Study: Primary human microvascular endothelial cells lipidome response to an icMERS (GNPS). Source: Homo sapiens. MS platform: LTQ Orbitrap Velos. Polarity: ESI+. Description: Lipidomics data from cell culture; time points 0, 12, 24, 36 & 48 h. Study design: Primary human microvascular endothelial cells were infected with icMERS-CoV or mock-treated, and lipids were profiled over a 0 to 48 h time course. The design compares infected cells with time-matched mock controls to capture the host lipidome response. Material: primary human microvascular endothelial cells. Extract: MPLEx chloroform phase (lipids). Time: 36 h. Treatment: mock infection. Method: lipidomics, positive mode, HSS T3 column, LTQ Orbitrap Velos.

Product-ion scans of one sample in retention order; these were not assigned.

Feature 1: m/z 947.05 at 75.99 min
930.1224=999 929.2938=432 356.4057=127 928.1663=72 884.3145=42

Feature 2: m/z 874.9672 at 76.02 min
858.0023=999 857.0454=449 575.5903=75 601.6799=54 689.8353=41

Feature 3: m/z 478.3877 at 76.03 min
460.2831=999 461.2729=605 420.3737=166 446.2531=110 458.3647=98 323.3428=85 167.9979=85 367.3507=64 433.2984=61 443.2564=55

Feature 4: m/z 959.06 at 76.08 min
942.0632=999 941.0468=687 924.1617=255 659.7307=96 631.7676=65 923.1005=57 603.7207=56

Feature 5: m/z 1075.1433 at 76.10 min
1057.2606=999 1028.0338=531 1010.2086=388 1040.3337=347 1022.2971=313 1058.2805=296 998.0264=282 1012.3235=220 1004.3506=193 992.2600=190

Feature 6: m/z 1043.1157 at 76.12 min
1008.1836=999 1026.2385=219 1025.2277=180 990.1575=159 1007.3072=57 969.2094=53

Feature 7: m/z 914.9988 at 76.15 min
898.0169=999 897.0712=299 880.0073=268 879.0610=67 896.3864=49

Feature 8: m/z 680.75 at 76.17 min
357.3924=999 358.3954=521 356.3894=485

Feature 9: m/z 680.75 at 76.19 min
357.4419=999 358.4001=528

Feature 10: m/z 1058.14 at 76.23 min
1041.3180=999 1023.3172=679 1040.2830=404 1005.2492=146 1022.4490=134 1002.2039=126 1012.3786=98 998.2460=95 564.8719=47 960.2203=43

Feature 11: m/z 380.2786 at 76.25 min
362.3408=999 363.4156=384 320.3122=338 322.3568=148 97.1211=91 221.2356=90 291.3340=90 352.4319=87 310.3820=81 153.1689=76

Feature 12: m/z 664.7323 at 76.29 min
646.8260=999 647.8148=266 510.7198=81 608.4866=75
